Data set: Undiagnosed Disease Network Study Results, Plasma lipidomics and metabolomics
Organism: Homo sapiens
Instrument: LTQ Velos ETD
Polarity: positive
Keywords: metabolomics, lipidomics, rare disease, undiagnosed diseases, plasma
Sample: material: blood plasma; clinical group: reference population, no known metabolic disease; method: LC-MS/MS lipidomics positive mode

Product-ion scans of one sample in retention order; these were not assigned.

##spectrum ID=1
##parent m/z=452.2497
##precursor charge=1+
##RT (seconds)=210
                  n                Mass  relative abundance
                  1             97.1348                 129
                  2             99.0441                 229
                  3            101.1252                  77
                  4            109.1394                  76
                  5            111.0726                 104
                  6            113.0688                 266
                  7            115.1387                  84
                  8            123.1347                 188
                  9            137.0802                 100
                 10            141.1850                  61
                 11            157.0486                 143
                 12            278.2942                  59
                 13            279.3174                  96
                 14            322.2902                  75
                 15            331.2764                  53
                 16            332.2700                  65
                 17            337.2205                  61
                 18            363.4159                  87
                 19            364.3128                  72
                 20            387.3469                  55
                 21            388.2361                 495
                 22            389.2754                  89
                 23            390.2964                  58
                 24            391.2030                  80
                 25            392.2458                 115
                 26            393.2853                  94
                 27            394.3367                 175
                 28            395.1229                 314
                 29            396.1967                 753
                 30            416.3949                 107
                 31            417.3080                 120
                 32            418.2587                 126
                 33            433.2602                 407
                 34            434.2797                 999
                 35            435.3398                 467
                 36            452.2527                 596

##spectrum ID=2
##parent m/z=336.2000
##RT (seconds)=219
                  n                Mass  relative abundance
                  1            123.0804                  70
                  2            186.8182                  46
                  3            222.1493                  49
                  4            276.1327                  48
                  5            276.1675                  56
                  6            278.1799                  42
                  7            318.2193                 108
                  8            336.2002                 999

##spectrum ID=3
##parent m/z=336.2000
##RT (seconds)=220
                  n                Mass  relative abundance
                  1             97.1147                  76
                  2             99.1108                  48
                  3            101.0836                  92
                  4            111.1498                  66
                  5            113.0781                  66
                  6            115.1395                  77
                  7            131.1229                  43
                  8            155.0782                  42
                  9            206.1781                  45
                 10            215.1497                 269
                 11            222.1913                  82
                 12            248.2556                  72
                 13            273.2844                  41
                 14            276.1855                  72
                 15            278.2322                  77
                 16            294.1704                  43
                 17            300.2493                 107
                 18            301.2086                 119
                 19            304.2325                  48
                 20            318.1946                 999
                 21            319.1486                 421

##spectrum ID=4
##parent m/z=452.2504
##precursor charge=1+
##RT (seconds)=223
                  n                Mass  relative abundance
                  1             95.1137                  57
                  2             97.0613                 124
                  3             99.0030                 239
                  4            101.1328                  91
                  5            111.0704                 126
                  6            112.9981                 296
                  7            115.1299                  82
                  8            123.0328                 150
                  9            137.1318                  82
                 10            139.0974                  62
                 11            141.1022                  99
                 12            157.0378                  95
                 13            171.0909                  56
                 14            278.1794                  55
                 15            321.1924                  74
                 16            322.1640                  70
                 17            354.0400                  56
                 18            364.1835                  84
                 19            387.1772                  68
                 20            388.2553                 505
                 21            389.3184                 106
                 22            391.2567                  66
                 23            392.2352                 128
                 24            393.2761                 122
                 25            394.2708                  56
                 26            395.0735                 293
                 27            396.0786                 758
                 28            406.3263                  90
                 29            407.2596                  76
                 30            416.3812                  90
                 31            417.2428                 102
                 32            418.3086                  84
                 33            433.2976                 287
                 34            434.2056                 999
                 35            435.1954                 412
                 36            443.7502                  77

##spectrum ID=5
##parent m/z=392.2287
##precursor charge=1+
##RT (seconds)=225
                  n                Mass  relative abundance
                  1             95.1334                  45
                  2             97.0600                 204
                  3             99.0425                 287
                  4            100.9645                  83
                  5            109.1498                  87
                  6            111.0326                 114
                  7            113.0268                 316
                  8            115.1523                 106
                  9            125.1181                  81
                 10            139.1185                  62
                 11            143.0225                  45
                 12            149.0477                  68
                 13            149.9629                  48
                 14            153.1497                  56
                 15            155.1347                  54
                 16            157.1366                 272
                 17            167.0999                  50
                 18            169.1577                  91
                 19            171.1000                  64
                 20            243.0239                  52
                 21            262.1756                 115
                 22            278.2004                  50
                 23            279.2852                  64
                 24            280.2732                  79
                 25            329.1436                 136
                 26            332.2817                  86
                 27            333.0338                  52
                 28            341.2722                 112
                 29            346.2816                  60
                 30            347.2286                  87
                 31            348.2025                  49
                 32            356.4266                  99
                 33            357.2916                 323
                 34            373.4194                 163
                 35            374.2531                 654
                 36            375.1917                 999

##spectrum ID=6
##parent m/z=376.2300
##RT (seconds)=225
                  n                Mass  relative abundance
                  1             99.0261                 301
                  2            101.0804                  52
                  3            113.0543                  81
                  4            115.1410                  55
                  5            123.1045                  70
                  6            125.1143                  53
                  7            155.1637                  57
                  8            157.0544                 521
                  9            169.1564                  76
                 10            246.2287                  52
                 11            299.2086                  86
                 12            301.1729                  55
                 13            313.2312                  82
                 14            316.3289                  42
                 15            331.2392                  72
                 16            341.2763                 452
                 17            357.4357                  48
                 18            358.3211                 219
                 19            359.1766                 999

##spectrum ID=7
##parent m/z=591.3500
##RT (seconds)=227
                  n                Mass  relative abundance
                  1            234.8278                  89
                  2            289.0444                  98
                  3            309.1133                  86
                  4            347.2800                 101
                  5            361.1884                  88
                  6            363.2724                  69
                  7            387.1773                  79
                  8            389.1835                  83
                  9            401.3237                  96
                 10            403.2705                 108
                 11            405.2907                  73
                 12            421.2944                  98
                 13            431.1160                  85
                 14            445.3199                  84
                 15            461.2118                 588
                 16            462.3329                 106
                 17            471.2181                  89
                 18            487.2792                  71
                 19            491.3221                  84
                 20            492.9880                 205
                 21            497.3268                  85
                 22            503.3452                 222
                 23            515.3375                 104
                 24            517.3270                 173
                 25            529.5121                  98
                 26            531.1763                 421
                 27            533.3595                 218
                 28            538.4191                  71
                 29            545.3505                  78
                 30            547.2584                 104
                 31            555.2758                 134
                 32            556.4019                 226
                 33            559.4286                 139
                 34            572.5327                 202
                 35            573.4012                 952
                 36            574.3610                 999

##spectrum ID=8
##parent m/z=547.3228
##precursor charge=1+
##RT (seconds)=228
                  n                Mass  relative abundance
                  1            191.1385                  44
                  2            265.2180                  54
                  3            269.2224                  49
                  4            277.2400                  43
                  5            284.3035                  42
                  6            356.9794                  89
                  7            359.2329                  61
                  8            362.2722                  48
                  9            371.1836                  42
                 10            377.2692                  41
                 11            401.3071                  55
                 12            417.2392                 417
                 13            418.3766                  54
                 14            433.0157                  52
                 15            447.2897                  44
                 16            449.1496                  76
                 17            459.3648                 110
                 18            469.3344                  40
                 19            470.1801                  82
                 20            471.2416                  45
                 21            484.3618                  57
                 22            487.2267                 165
                 23            489.2588                 132
                 24            501.3208                  64
                 25            503.4422                  87
                 26            511.2121                 107
                 27            512.3575                 134
                 28            515.4178                 102
                 29            529.1957                 999
                 30            530.3287                 797

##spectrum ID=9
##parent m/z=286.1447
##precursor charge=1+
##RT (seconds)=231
                  n                Mass  relative abundance
                  1            183.1942                 155
                  2            201.0789                 999
                  3            286.1475                 530

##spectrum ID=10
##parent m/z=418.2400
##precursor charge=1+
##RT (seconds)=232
                  n                Mass  relative abundance
                  1             99.1039                  98
                  2            109.0844                  47
                  3            113.0250                  54
                  4            123.1218                  77
                  5            125.1236                  40
                  6            157.1610                  68
                  7            169.1708                  63
                  8            288.2135                  56
                  9            313.2430                  49
                 10            341.2808                 114
                 11            343.3485                  50
                 12            355.2720                 114
                 13            358.2764                  70
                 14            373.3016                 170
                 15            382.3022                  46
                 16            383.2404                 330
                 17            399.4370                  41
                 18            400.3832                 311
                 19            401.2220                 999

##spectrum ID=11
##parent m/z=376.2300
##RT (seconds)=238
                  n                Mass  relative abundance
                  1             97.0429                 100
                  2             99.0616                 337
                  3            111.0509                  70
                  4            113.0803                 112
                  5            115.1341                  73
                  6            123.1248                  74
                  7            125.0606                  42
                  8            141.1770                  44
                  9            157.0131                 539
                 10            169.0596                  92
                 11            246.1744                  72
                 12            299.1574                  85
                 13            301.1720                  42
                 14            313.1537                  89
                 15            319.0573                  46
                 16            320.1203                  68
                 17            331.2140                  93
                 18            341.1237                 467
                 19            357.2106                  47
                 20            358.2971                 263
                 21            359.1846                 999

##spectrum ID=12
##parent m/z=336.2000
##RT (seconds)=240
                  n                Mass  relative abundance
                  1             95.1026                  41
                  2             99.1132                  57
                  3            101.1350                  74
                  4            109.1375                  44
                  5            115.0614                  77
                  6            123.1553                 103
                  7            137.1285                  58
                  8            141.1623                  68
                  9            156.9886                  76
                 10            164.2122                  44
                 11            165.2039                  43
                 12            178.1648                  61
                 13            206.1030                  42
                 14            221.0978                  53
                 15            248.1788                  97
                 16            273.1486                  48
                 17            274.2368                  68
                 18            276.2298                 120
                 19            277.1272                  51
                 20            278.2180                  64
                 21            285.0051                  71
                 22            290.1787                  50
                 23            292.3003                  46
                 24            294.2678                  69
                 25            300.2522                  80
                 26            301.2160                  93
                 27            318.2221                 999
                 28            319.0938                 391

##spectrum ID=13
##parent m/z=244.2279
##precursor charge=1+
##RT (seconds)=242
                  n                Mass  relative abundance
                  1            100.0751                 999
                  2            167.1812                  72
                  3            226.2025                 746
                  4            227.1702                 449

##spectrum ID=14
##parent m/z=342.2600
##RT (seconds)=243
                  n                Mass  relative abundance
                  1             85.0002                 150
                  2            181.2148                  55
                  3            283.1892                 621
                  4            297.2552                  32
                  5            324.2172                  89
                  6            325.2569                 104
                  7            342.2606                 999

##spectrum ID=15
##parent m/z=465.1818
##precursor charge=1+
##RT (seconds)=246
                  n                Mass  relative abundance
                  1            387.1925                 644
                  2            409.1136                 542
                  3            433.1361                 999

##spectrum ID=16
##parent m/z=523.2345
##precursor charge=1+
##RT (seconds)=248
                  n                Mass  relative abundance
                  1            209.0853                  58
                  2            235.0401                  60
                  3            265.1598                  72
                  4            267.0615                  86
                  5            277.2234                  57
                  6            279.0895                  73
                  7            293.1269                  96
                  8            295.0523                  78
                  9            307.2725                 113
                 10            320.9973                 112
                 11            335.1975                  64
                 12            337.2550                 119
                 13            349.1874                  73
                 14            351.2566                 143
                 15            367.2473                  61
                 16            379.3932                  58
                 17            391.2134                  58
                 18            393.2555                 215
                 19            407.1259                 107
                 20            409.2751                 151
                 21            421.3566                  56
                 22            423.2466                  84
                 23            425.1048                 102
                 24            435.3039                 165
                 25            447.2446                  64
                 26            449.1971                  62
                 27            461.2910                  71
                 28            463.3343                 294
                 29            465.1122                 999
                 30            477.4163                 155
                 31            479.2927                  60
                 32            487.4320                  62
                 33            491.3544                  56
                 34            504.6807                 268
                 35            505.3736                 606
                 36            506.3834                  91

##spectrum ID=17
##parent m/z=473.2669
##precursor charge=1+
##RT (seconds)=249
                  n                Mass  relative abundance
                  1            123.1221                  53
                  2            181.0776                  70
                  3            197.1729                  50
                  4            230.2490                 132
                  5            237.1559                  51
                  6            253.2627                  68
                  7            255.1375                  68
                  8            267.1581                  72
                  9            269.1146                 112
                 10            271.1936                  54
                 11            283.2638                 109
                 12            285.2254                  53
                 13            325.3028                  49
                 14            327.2129                  55
                 15            341.1505                 112
                 16            343.2760                 138
                 17            353.3027                  78
                 18            369.2741                  89
                 19            375.1090                  70
                 20            385.3262                 158
                 21            391.2712                  51
                 22            396.3245                  55
                 23            397.3276                  69
                 24            399.3017                  70
                 25            409.2628                  94
                 26            413.2595                 183
                 27            414.2841                  51
                 28            415.3538                 164
                 29            417.2033                  53
                 30            422.3454                  50
                 31            427.3510                 127
                 32            437.3232                 201
                 33            438.3529                 157
                 34            441.2202                  51
                 35            455.3509                 999
                 36            456.3212                 612

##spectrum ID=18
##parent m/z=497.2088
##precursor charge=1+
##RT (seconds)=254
                  n                Mass  relative abundance
                  1            197.0552                 132
                  2            401.2065                 456
                  3            419.2155                 999
                  4            440.2147                  49
                  5            441.1545                  54
                  6            447.1653                 227
                  7            465.2039                 577
                  8            479.1843                 328

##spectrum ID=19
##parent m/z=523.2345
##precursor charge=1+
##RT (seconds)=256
                  n                Mass  relative abundance
                  1            237.1710                  42
                  2            265.0837                  41
                  3            277.2178                  49
                  4            281.1670                  55
                  5            295.1571                  84
                  6            321.1900                  44
                  7            323.2424                  56
                  8            335.2389                  61
                  9            337.2863                  68
                 10            351.1935                  44
                 11            379.2972                  44
                 12            393.3188                 111
                 13            408.9120                  59
                 14            423.3931                  52
                 15            425.1586                  52
                 16            447.2047                  47
                 17            449.1219                  54
                 18            461.2918                  59
                 19            463.2854                 159
                 20            465.1310                 999
                 21            487.4767                  40
                 22            504.3955                 138
                 23            505.3097                 298

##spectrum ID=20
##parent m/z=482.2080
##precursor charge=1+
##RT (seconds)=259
                  n                Mass  relative abundance
                  1            367.1209                  41
                  2            447.2878                  45
                  3            463.3461                 103
                  4            464.3445                 207
                  5            465.2083                 999

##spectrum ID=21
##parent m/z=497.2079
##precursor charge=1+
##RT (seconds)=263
                  n                Mass  relative abundance
                  1            197.0922                 129
                  2            401.2671                 442
                  3            419.2298                 999
                  4            440.1865                  73
                  5            441.1706                  59
                  6            447.2011                 219
                  7            465.1996                 554
                  8            479.2097                 291

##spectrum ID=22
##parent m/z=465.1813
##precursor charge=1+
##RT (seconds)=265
                  n                Mass  relative abundance
                  1            387.2105                 637
                  2            409.1434                 375
                  3            433.1873                 999

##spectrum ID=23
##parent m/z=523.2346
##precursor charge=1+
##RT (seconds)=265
                  n                Mass  relative abundance
                  1            251.2112                  42
                  2            409.0912                  64
                  3            435.3998                  49
                  4            447.4691                  49
                  5            465.2001                 999
                  6            505.3497                 172

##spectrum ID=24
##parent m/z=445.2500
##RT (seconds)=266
                  n                Mass  relative abundance
                  1             92.0010                 397
                  2            119.8535                 388
                  3            152.8751                 378
                  4            159.0848                 393
                  5            173.9061                 358
                  6            189.0223                 453
                  7            220.1883                 368
                  8            289.1414                 383
                  9            302.1591                 382
                 10            342.2735                 400
                 11            409.3102                 780
                 12            427.3210                 999

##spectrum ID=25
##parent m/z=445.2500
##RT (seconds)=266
                  n                Mass  relative abundance
                  1            183.0791                  68
                  2            223.0713                  43
                  3            239.1998                  46
                  4            253.1828                  72
                  5            255.2134                  58
                  6            269.0785                  48
                  7            271.2014                  77
                  8            283.2427                  42
                  9            313.2491                  55
                 10            315.0970                  62
                 11            325.2833                  51
                 12            341.2351                  47
                 13            347.0598                  87
                 14            355.2362                  42
                 15            357.1609                  69
                 16            368.3539                  53
                 17            371.2171                  59
                 18            381.2808                  44
                 19            383.3374                  49
                 20            385.1399                 213
                 21            387.2600                 115
                 22            389.3285                  55
                 23            391.2995                  67
                 24            399.1750                 132
                 25            400.0969                  66
                 26            401.2188                  88
                 27            403.3601                  83
                 28            409.3942                 265
                 29            410.1802                  76
                 30            417.3040                  43
                 31            426.3591                 118
                 32            427.2952                 999
                 33            428.2076                 428
                 34            429.0876                 260
                 35            436.7133                 147
                 36            445.2561                 983

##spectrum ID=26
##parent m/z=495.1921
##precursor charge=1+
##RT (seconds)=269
                  n                Mass  relative abundance
                  1            369.1776                 121
                  2            439.1171                 999

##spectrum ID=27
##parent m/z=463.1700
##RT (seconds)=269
                  n                Mass  relative abundance
                  1            275.0090                 142
                  2            351.0407                 206
                  3            407.1032                 999
                  4            463.1653                 291

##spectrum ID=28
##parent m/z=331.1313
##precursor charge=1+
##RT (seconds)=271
                  n                Mass  relative abundance
                  1             83.0627                 105
                  2            101.0394                  53
                  3            175.0032                 707
                  4            180.9880                  71
                  5            227.0222                  73
                  6            231.0381                 395
                  7            275.0631                 999
                  8            313.2086                 102

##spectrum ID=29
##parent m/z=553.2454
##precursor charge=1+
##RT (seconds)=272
                  n                Mass  relative abundance
                  1            295.2416                  49
                  2            309.2098                  44
                  3            423.3687                  94
                  4            439.2379                  40
                  5            463.4283                  45
                  6            465.2622                 150
                  7            466.2473                 112
                  8            479.3848                  55
                  9            493.2073                 110
                 10            495.2508                 999
                 11            535.3218                 112

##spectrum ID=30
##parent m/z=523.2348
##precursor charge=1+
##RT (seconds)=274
                  n                Mass  relative abundance
                  1            391.3454                  77
                  2            393.1646                  62
                  3            447.3776                  40
                  4            463.2436                  81
                  5            465.2023                 999
                  6            505.2657                 135
